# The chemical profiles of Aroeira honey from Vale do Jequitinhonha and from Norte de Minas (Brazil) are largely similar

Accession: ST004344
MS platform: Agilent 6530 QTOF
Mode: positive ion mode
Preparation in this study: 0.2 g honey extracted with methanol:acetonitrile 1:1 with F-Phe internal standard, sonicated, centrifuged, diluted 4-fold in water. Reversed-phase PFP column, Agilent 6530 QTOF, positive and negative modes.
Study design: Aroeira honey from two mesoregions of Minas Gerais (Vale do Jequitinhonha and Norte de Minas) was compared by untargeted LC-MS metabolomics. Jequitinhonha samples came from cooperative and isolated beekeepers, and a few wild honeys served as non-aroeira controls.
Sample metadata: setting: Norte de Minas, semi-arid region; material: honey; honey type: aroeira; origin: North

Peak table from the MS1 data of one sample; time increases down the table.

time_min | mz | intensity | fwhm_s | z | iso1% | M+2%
8.82 | 558.962 | 1.1e3 | 4 | - | - | -
8.83 | 223.095 | 2.9e3 | 6 | - | - | -
8.83 | 273.184 | 1.7e3 | 18 | - | - | -
8.83 | 133.101 | 1.2e3 | 4 | - | - | -
8.84 | 469.168 | 3.8e3 | 4 | 1 | 26 | -
8.84 | 349.100 | 1.4e3 | 10 | - | - | -
8.84 | 209.117 | 1.3e3 | 6 | - | - | -
8.84 | 152.983 | 1.2e3 | 36 | - | - | -
8.85 | 425.146 | 1.5e3 | 3 | - | - | -
8.85 | 353.303 | 1.5e3 | 25 | - | - | -
8.86 | 393.298 | 3.6e3 | 12 | - | - | -
8.86 | 238.980 | 1.9e3 | 6 | - | - | -
8.86 | 343.137 | 1.7e3 | 7 | - | - | -
8.86 | 507.204 | 1.6e3 | 4 | - | - | -
8.86 | 289.094 | 1.5e3 | 3 | - | - | -
8.86 | 207.033 | 1.5e3 | 13 | - | - | -
8.86 | 441.301 | 1.2e3 | 4 | - | - | -
8.86 | 551.231 | 1.1e3 | 6 | - | - | -
8.87 | 144.996 | 4.7e3 | 6 | 1 | 12 | -
8.87 | 118.981 | 3.0e3 | 5 | - | - | -
8.87 | 170.031 | 2.9e3 | 3 | - | - | -
8.87 | 306.097 | 1.6e3 | 5 | - | - | -
8.87 | 345.044 | 1.6e3 | 15 | - | - | -
8.87 | 369.082 | 1.6e3 | 3 | - | - | -
8.87 | 377.082 | 1.4e3 | 4 | - | - | -
8.87 | 607.109 | 1.3e3 | 3 | - | - | -
8.87 | 411.164 | 1.2e3 | 5 | - | - | -
8.87 | 399.127 | 1.2e3 | 15 | - | - | -
8.87 | 441.295 | 1.2e3 | 6 | - | - | -
8.87 | 285.003 | 1.2e3 | 6 | - | - | -
8.87 | 263.023 | 1.1e3 | 5 | - | - | -
8.88 | 188.987 | 4.5e3 | 5 | - | - | -
8.88 | 136.076 | 4.1e3 | 5 | - | - | -
8.88 | 300.979 | 3.8e3 | 6 | - | - | -
8.88 | 184.029 | 3.7e3 | 3 | - | - | -
8.88 | 208.990 | 2.8e3 | 5 | - | - | -
8.88 | 351.104 | 2.7e3 | 3 | - | - | -
8.88 | 315.158 | 2.5e3 | 18 | - | - | -
8.88 | 321.096 | 2.3e3 | 5 | - | - | -
8.88 | 414.270 | 2.2e3 | 19 | - | - | -
8.88 | 159.042 | 2.2e3 | 4 | - | - | -
8.88 | 236.987 | 2.0e3 | 4 | - | - | -
8.88 | 403.071 | 1.9e3 | 4 | - | - | -
8.88 | 567.119 | 1.7e3 | 3 | - | - | -
8.88 | 235.028 | 1.6e3 | 5 | - | - | -
8.88 | 425.052 | 1.5e3 | 5 | - | - | -
8.88 | 156.034 | 1.4e3 | 4 | - | - | -
8.88 | 401.075 | 1.4e3 | 5 | - | - | -
8.88 | 128.071 | 1.4e3 | 6 | - | - | -
8.88 | 201.125 | 1.3e3 | 5 | - | - | -
8.88 | 136.051 | 1.1e3 | 5 | - | - | -
8.88 | 178.086 | 4.0e3 | 6 | - | - | -
8.88 | 121.065 | 3.7e3 | 4 | - | - | -
8.88 | 264.980 | 2.4e3 | 6 | - | - | -
8.88 | 135.045 | 2.2e3 | 7 | - | - | -
8.88 | 105.034 | 2.0e3 | 5 | - | - | -
8.88 | 253.028 | 1.9e3 | 5 | - | - | -
8.88 | 234.033 | 1.7e3 | 4 | - | - | -
8.88 | 223.002 | 1.2e3 | 7 | - | - | -
8.88 | 147.983 | 1.2e3 | 6 | - | - | -
8.88 | 288.115 | 1.2e3 | 9 | - | - | -
8.88 | 119.050 | 1.2e3 | 3 | - | - | -
8.88 | 353.123 | 1.2e3 | 5 | - | - | -
8.88 | 333.151 | 1.2e3 | 4 | - | - | -
8.88 | 457.168 | 1.1e3 | 5 | - | - | -
8.88 | 210.986 | 1.1e3 | 5 | - | - | -
8.89 | 365.106 | 2.4e3 | 9 | - | - | -
8.89 | 254.951 | 2.2e3 | 5 | - | - | -
8.89 | 238.978 | 2.0e3 | 8 | - | - | -
8.89 | 943.992 | 1.8e3 | 9 | - | - | -
8.89 | 499.144 | 1.7e3 | 6 | - | - | -
8.89 | 225.034 | 1.5e3 | 4 | - | - | -
8.89 | 313.125 | 1.1e3 | 6 | - | - | -
8.90 | 313.120 | 1.3e3 | 14 | - | - | -
8.91 | 285.124 | 4.6e3 | 4 | 1 | 26 | -
8.91 | 287.110 | 4.0e3 | 12 | - | - | -
8.91 | 273.185 | 1.3e3 | 14 | - | - | -
8.91 | 249.044 | 1.1e3 | 5 | - | - | -
8.92 | 132.101 | 1.7e3 | 9 | - | - | -
8.92 | 117.070 | 1.1e3 | 5 | - | - | -
8.93 | 309.126 | 1.6e3 | 9 | - | - | -
8.93 | 117.058 | 1.1e3 | 3 | - | - | -
8.94 | 266.139 | 2.8e3 | 7 | - | - | -
8.94 | 130.065 | 2.0e3 | 5 | - | - | -
8.94 | 220.133 | 2.5e3 | 4 | - | - | -
8.94 | 267.122 | 1.5e3 | 5 | - | - | -
8.94 | 454.170 | 1.2e3 | 5 | - | - | -
8.94 | 167.035 | 1.1e3 | 30 | - | - | -
8.95 | 359.131 | 4.7e3 | 12 | - | - | -
8.95 | 293.100 | 3.0e3 | 5 | - | - | -
8.95 | 128.952 | 1.7e3 | 30 | - | - | -
8.95 | 133.065 | 1.6e3 | 4 | - | - | -
8.95 | 153.134 | 1.5e3 | 4 | - | - | -
8.95 | 107.049 | 1.2e3 | 14 | - | - | -
8.95 | 257.097 | 1.1e3 | 5 | - | - | -
8.96 | 327.203 | 3.2e3 | 4 | - | - | -
8.96 | 469.167 | 2.0e3 | 4 | 1 | 24 | -
8.96 | 281.097 | 1.5e3 | 5 | - | - | -
8.96 | 344.228 | 1.3e3 | 4 | - | - | -
8.96 | 365.158 | 1.3e3 | 2 | - | - | -
8.96 | 360.130 | 1.1e3 | 4 | - | - | -
8.97 | 343.135 | 1.4e3 | 9 | - | - | -
8.98 | 345.152 | 3.9e3 | 5 | - | - | -
8.99 | 192.138 | 1.6e3 | 8 | - | - | -
8.99 | 264.123 | 1.2e3 | 5 | - | - | -
8.99 | 332.146 | 1.1e3 | 2 | - | - | -
8.99 | 105.071 | 2.4e3 | 6 | - | - | -
8.99 | 361.144 | 1.5e3 | 5 | - | - | -
8.99 | 118.065 | 1.4e3 | 7 | - | - | -
8.99 | 111.044 | 1.3e3 | 16 | - | - | -
8.99 | 117.056 | 1.2e3 | 2 | - | - | -
9.00 | 480.256 | 1.5e3 | 6 | 1 | 33 | -
9.00 | 325.072 | 1.2e3 | 4 | - | - | -
9.01 | 273.101 | 3.6e3 | 4 | - | - | -
9.01 | 135.117 | 2.2e3 | 4 | - | - | -
9.01 | 325.125 | 1.5e3 | 7 | - | - | -
9.01 | 128.050 | 1.5e3 | 6 | - | - | -
9.01 | 195.157 | 1.2e3 | 5 | - | - | -
9.02 | 218.118 | 2.6e3 | 7 | - | - | -
9.02 | 153.130 | 2.4e3 | 4 | - | - | -
9.02 | 303.107 | 2.4e3 | 5 | - | - | -
9.02 | 137.965 | 1.4e3 | 24 | - | - | -
9.03 | 123.100 | 2.9e3 | 47 | - | - | -
9.03 | 221.117 | 1.3e3 | 4 | - | - | -
9.03 | 304.118 | 1.3e3 | 3 | - | - | -
9.04 | 239.127 | 2.1e3 | 4 | - | - | -
9.04 | 333.146 | 2.1e3 | 12 | - | - | -
9.04 | 225.111 | 1.7e3 | 6 | - | - | -
9.04 | 123.117 | 1.1e3 | 5 | - | - | -
9.04 | 134.893 | 1.6e3 | 7 | - | - | -
9.04 | 186.149 | 1.2e3 | 24 | - | - | -
9.05 | 220.133 | 3.4e3 | 4 | - | - | -
9.06 | 266.139 | 4.5e3 | 5 | - | - | -
9.06 | 317.121 | 4.3e3 | 5 | 1 | 11 | -
9.06 | 363.165 | 2.7e3 | 6 | - | - | -
9.06 | 285.160 | 1.6e3 | 5 | - | - | -
9.06 | 262.109 | 1.3e3 | 7 | - | - | -
9.07 | 179.071 | 3.0e3 | 5 | - | - | -
9.07 | 245.137 | 2.8e3 | 9 | 1 | 29 | -
9.07 | 193.930 | 1.4e3 | 9 | - | - | -
9.08 | 131.163 | 4.6e3 | 14 | - | - | -
9.08 | 299.104 | 2.6e3 | 4 | - | - | -
9.08 | 244.942 | 2.1e3 | 44 | - | - | -
9.08 | 133.927 | 1.7e3 | 14 | - | - | -
9.08 | 425.182 | 1.3e3 | 4 | - | - | -
9.08 | 174.992 | 1.1e3 | 16 | - | - | -
9.09 | 284.103 | 1.2e3 | 2 | - | - | -
9.09 | 144.105 | 1.1e3 | 6 | - | - | -
9.10 | 285.124 | 3.7e3 | 4 | - | - | -
9.10 | 275.145 | 2.1e3 | 5 | - | - | -
9.10 | 305.152 | 1.7e3 | 4 | - | - | -
9.10 | 349.102 | 1.6e3 | 9 | - | - | -
9.10 | 276.158 | 1.8e3 | 5 | - | - | -
9.11 | 265.025 | 1.5e3 | 30 | - | - | -
9.11 | 399.125 | 1.3e3 | 4 | - | - | -
9.12 | 344.135 | 2.3e3 | 5 | - | - | -
9.12 | 265.021 | 1.4e3 | 5 | - | - | -
9.12 | 167.108 | 1.2e3 | 3 | - | - | -
9.12 | 407.178 | 1.1e3 | 8 | - | - | -
9.13 | 357.116 | 4.2e3 | 5 | - | - | -
9.13 | 366.116 | 2.1e3 | 6 | - | - | -
9.13 | 364.165 | 1.7e3 | 6 | - | - | -
9.13 | 471.147 | 1.3e3 | 7 | - | - | -
9.14 | 455.152 | 3.9e3 | 5 | - | - | -
9.14 | 343.138 | 3.1e3 | 5 | - | - | -
9.14 | 382.148 | 2.1e3 | 12 | - | - | -
9.14 | 456.158 | 2.0e3 | 4 | - | - | -
9.14 | 375.163 | 1.7e3 | 6 | - | - | -
9.14 | 313.121 | 1.6e3 | 8 | - | - | -
9.14 | 109.029 | 1.2e3 | 34 | - | - | -
9.14 | 233.138 | 1.1e3 | 12 | - | - | -
9.15 | 403.158 | 1.6e3 | 3 | 1 | 27 | -
9.15 | 371.170 | 1.4e3 | 6 | - | - | -
9.15 | 267.120 | 1.1e3 | 7 | - | - | -
9.15 | 377.140 | 1.7e3 | 5 | - | - | -
9.15 | 273.188 | 1.1e3 | 3 | - | - | -
9.15 | 446.800 | 1.1e3 | 6 | - | - | -
9.16 | 223.095 | 1.2e3 | 7 | - | - | -
9.17 | 209.115 | 4.7e3 | 5 | - | - | -
9.17 | 280.156 | 2.3e3 | 7 | - | - | -
9.17 | 176.987 | 2.3e3 | 5 | - | - | -
9.17 | 341.157 | 2.0e3 | 2 | - | - | -
9.17 | 149.059 | 1.8e3 | 4 | - | - | -
9.17 | 107.050 | 1.1e3 | 4 | - | - | -
9.18 | 309.126 | 1.9e3 | 10 | - | - | -
9.18 | 123.117 | 1.5e3 | 14 | - | - | -
9.18 | 128.071 | 1.3e3 | 8 | - | - | -
9.18 | 142.948 | 1.1e3 | 26 | - | - | -
9.19 | 121.029 | 3.3e3 | 7 | - | - | -
9.19 | 321.096 | 2.8e3 | 4 | - | - | -
9.19 | 541.224 | 1.3e3 | 3 | - | - | -
9.19 | 141.003 | 1.3e3 | 26 | - | - | -
9.19 | 379.151 | 1.2e3 | 10 | - | - | -
9.19 | 505.191 | 1.2e3 | 4 | - | - | -
9.19 | 253.054 | 1.2e3 | 2 | - | - | -
9.19 | 383.298 | 1.1e3 | 3 | - | - | -
9.19 | 267.063 | 1.1e3 | 13 | - | - | -
9.20 | 257.125 | 4.8e3 | 4 | - | - | -
9.20 | 195.158 | 4.4e3 | 5 | 1 | 15 | -
9.20 | 513.213 | 2.9e3 | 3 | - | - | -
